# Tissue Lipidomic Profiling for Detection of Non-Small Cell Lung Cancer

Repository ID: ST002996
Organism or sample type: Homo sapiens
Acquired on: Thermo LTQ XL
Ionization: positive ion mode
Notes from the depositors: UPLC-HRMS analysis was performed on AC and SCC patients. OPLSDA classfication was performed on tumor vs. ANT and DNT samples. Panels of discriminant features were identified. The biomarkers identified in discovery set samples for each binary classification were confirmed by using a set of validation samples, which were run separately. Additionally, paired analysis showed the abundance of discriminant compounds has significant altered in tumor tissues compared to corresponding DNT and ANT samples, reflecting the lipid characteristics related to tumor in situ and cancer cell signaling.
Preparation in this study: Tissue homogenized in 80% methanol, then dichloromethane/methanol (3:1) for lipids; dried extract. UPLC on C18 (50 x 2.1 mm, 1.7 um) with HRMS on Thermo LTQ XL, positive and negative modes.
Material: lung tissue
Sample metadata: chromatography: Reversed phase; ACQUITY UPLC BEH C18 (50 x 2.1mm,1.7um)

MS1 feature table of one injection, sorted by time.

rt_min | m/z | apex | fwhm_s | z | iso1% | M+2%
4.38 | 445.3673 | 4.5e6 | 17 | - | - | -
4.38 | 530.4542 | 4.4e6 | 6 | - | - | -
4.38 | 712.5254 | 7.6e5 | 9 | - | - | -
4.38 | 371.1009 | 7.2e5 | 21 | - | - | -
4.42 | 508.4723 | 6.2e6 | 8 | - | - | -
4.42 | 490.4615 | 5.9e6 | 8 | 1 | 42 | -
4.42 | 687.5435 | 1.1e6 | 6 | - | - | -
4.42 | 649.5195 | 9.2e5 | 13 | - | - | -
4.42 | 796.5852 | 7.9e5 | 15 | 1 | 53 | -
4.45 | 739.5135 | 6.0e6 | 10 | 1 | 50 | -
4.45 | 103.1122 | 3.7e6 | 150 | - | - | -
4.45 | 846.5981 | 2.8e6 | 8 | 1 | 80 | -
4.45 | 626.2143 | 2.8e6 | 8 | 1 | 56 | 41
4.45 | 798.5643 | 2.7e6 | 13 | 1 | 62 | -
4.45 | 1065.6561 | 2.6e6 | 10 | 1 | 45 | -
4.45 | 389.3047 | 1.4e6 | 8 | - | - | -
4.45 | 841.5756 | 1.4e6 | 8 | - | - | -
4.45 | 733.5838 | 1.0e6 | 15 | 1 | 50 | -
4.45 | 823.5466 | 8.3e5 | 15 | - | - | -
4.48 | 814.5587 | 1.0e7 | 10 | 1 | 40 | 12
4.48 | 738.5423 | 5.6e6 | 10 | 1 | 39 | -
4.48 | 701.6230 | 5.6e6 | 10 | - | - | -
4.48 | 812.5199 | 5.0e6 | 6 | 1 | 48 | -
4.48 | 311.2579 | 3.1e6 | 10 | 1 | 26 | -
4.48 | 701.6106 | 3.1e6 | 8 | - | - | -
4.48 | 175.3872 | 2.1e6 | 10 | - | - | -
4.48 | 620.5003 | 1.9e6 | 10 | 1 | 30 | -
4.48 | 1169.7143 | 1.8e6 | 10 | 1 | 59 | -
4.48 | 777.5827 | 1.0e6 | 17 | 1 | 64 | -
4.48 | 276.2614 | 7.7e5 | 95 | - | - | -
4.52 | 776.5196 | 8.0e6 | 8 | 1 | 50 | -
4.52 | 361.2733 | 5.6e6 | 10 | 1 | 27 | -
4.52 | 797.5304 | 4.0e6 | 8 | 1 | 36 | -
4.52 | 860.6073 | 1.9e6 | 10 | - | - | -
4.52 | 748.5490 | 1.7e6 | 15 | 1 | 50 | -
4.52 | 708.5334 | 1.5e6 | 10 | - | - | -
4.52 | 814.5943 | 1.4e6 | 8 | 1 | 37 | -
4.52 | 750.5035 | 1.1e6 | 10 | 1 | 48 | -
4.52 | 779.5199 | 9.5e5 | 15 | - | - | -
4.52 | 622.4808 | 9.1e5 | 8 | - | - | -
4.52 | 773.5531 | 8.9e5 | 8 | - | - | -
4.55 | 852.5500 | 8.2e6 | 12 | 1 | 62 | 15
4.55 | 726.5037 | 4.3e6 | 15 | 1 | 50 | -
4.55 | 771.5153 | 4.3e6 | 8 | 1 | 43 | -
4.55 | 114.0916 | 3.9e6 | 89 | 1 | 9 | -
4.55 | 726.5446 | 2.2e6 | 10 | 1 | 36 | -
4.55 | 824.5795 | 2.1e6 | 10 | - | - | -
4.55 | 762.5039 | 2.1e6 | 12 | 1 | 54 | -
4.55 | 793.4973 | 1.7e6 | 8 | - | - | -
4.55 | 868.5240 | 1.4e6 | 12 | 1 | 50 | -
4.55 | 882.5908 | 9.0e5 | 10 | - | - | -
4.55 | 616.4679 | 8.9e5 | 8 | - | - | -
4.55 | 742.4796 | 6.9e5 | 15 | 1 | 73 | -
4.59 | 313.2734 | 6.6e6 | 8 | 1 | 21 | -
4.59 | 764.5427 | 5.1e6 | 10 | - | - | -
4.59 | 705.5533 | 2.6e6 | 8 | 1 | 46 | -
4.59 | 573.4870 | 2.3e6 | 10 | 1 | 37 | -
4.59 | 818.5076 | 1.8e6 | 10 | 1 | 59 | 22
4.59 | 845.6732 | 1.5e6 | 10 | 1 | 54 | -
4.59 | 716.5656 | 1.3e6 | 8 | - | - | -
4.59 | 762.5334 | 1.1e6 | 12 | - | - | -
4.59 | 655.9018 | 1.0e6 | 13 | 2 | 64 | -
4.59 | 445.1197 | 8.5e5 | 8 | - | - | -
4.62 | 840.5889 | 8.7e6 | 8 | 1 | 54 | 30
4.62 | 719.5691 | 5.1e6 | 13 | 1 | 46 | -
4.62 | 883.5315 | 4.7e6 | 11 | 1 | 55 | 20
4.62 | 626.5361 | 2.5e6 | 8 | 1 | 44 | -
4.62 | 810.5986 | 1.3e6 | 13 | 1 | 58 | -
4.62 | 758.4954 | 1.1e6 | 11 | - | - | -
4.66 | 804.5520 | 9.6e6 | 11 | 1 | 49 | -
4.66 | 742.5369 | 5.4e6 | 11 | 1 | 48 | 15
4.66 | 681.4714 | 5.2e6 | 8 | - | - | -
4.66 | 734.5706 | 5.0e6 | 8 | 1 | 51 | -
4.66 | 737.5789 | 3.9e6 | 13 | 1 | 47 | -
4.66 | 657.2348 | 1.4e6 | 11 | - | - | -
4.66 | 896.6126 | 1.3e6 | 9 | - | - | -
4.66 | 550.4210 | 9.1e5 | 13 | - | - | -
4.66 | 566.5145 | 7.3e5 | 8 | - | - | -
4.70 | 520.5085 | 3.9e6 | 8 | - | - | -
4.70 | 826.5947 | 3.8e6 | 15 | 1 | 51 | -
4.70 | 682.5607 | 3.0e6 | 8 | - | - | -
4.70 | 802.5931 | 2.3e6 | 29 | - | - | -
4.70 | 880.5833 | 1.9e6 | 9 | - | - | -
4.70 | 862.6226 | 1.9e6 | 13 | - | - | -
4.70 | 1175.6994 | 1.9e6 | 11 | - | - | -
4.70 | 584.5610 | 1.6e6 | 13 | 1 | 32 | -
4.70 | 182.6318 | 1.4e6 | 9 | - | - | -
4.70 | 652.5488 | 1.3e6 | 11 | - | - | -
4.70 | 829.6763 | 1.2e6 | 15 | - | - | -
4.70 | 122.1258 | 1.1e6 | 180 | - | - | -
4.73 | 752.5195 | 1.2e7 | 21 | 1 | 47 | -
4.73 | 727.5736 | 8.7e6 | 23 | 1 | 52 | -
4.73 | 700.5704 | 6.9e6 | 11 | - | - | -
4.73 | 926.5727 | 2.6e6 | 15 | - | - | -
4.73 | 714.5428 | 2.2e6 | 8 | - | - | -
4.73 | 768.4937 | 1.4e6 | 19 | - | - | -
4.77 | 709.6442 | 9.0e5 | 21 | - | - | -
4.80 | 756.4624 | 2.0e6 | 12 | - | - | -
4.84 | 844.5229 | 9.2e6 | 8 | - | - | -
4.84 | 712.4898 | 7.3e6 | 8 | 1 | 54 | -
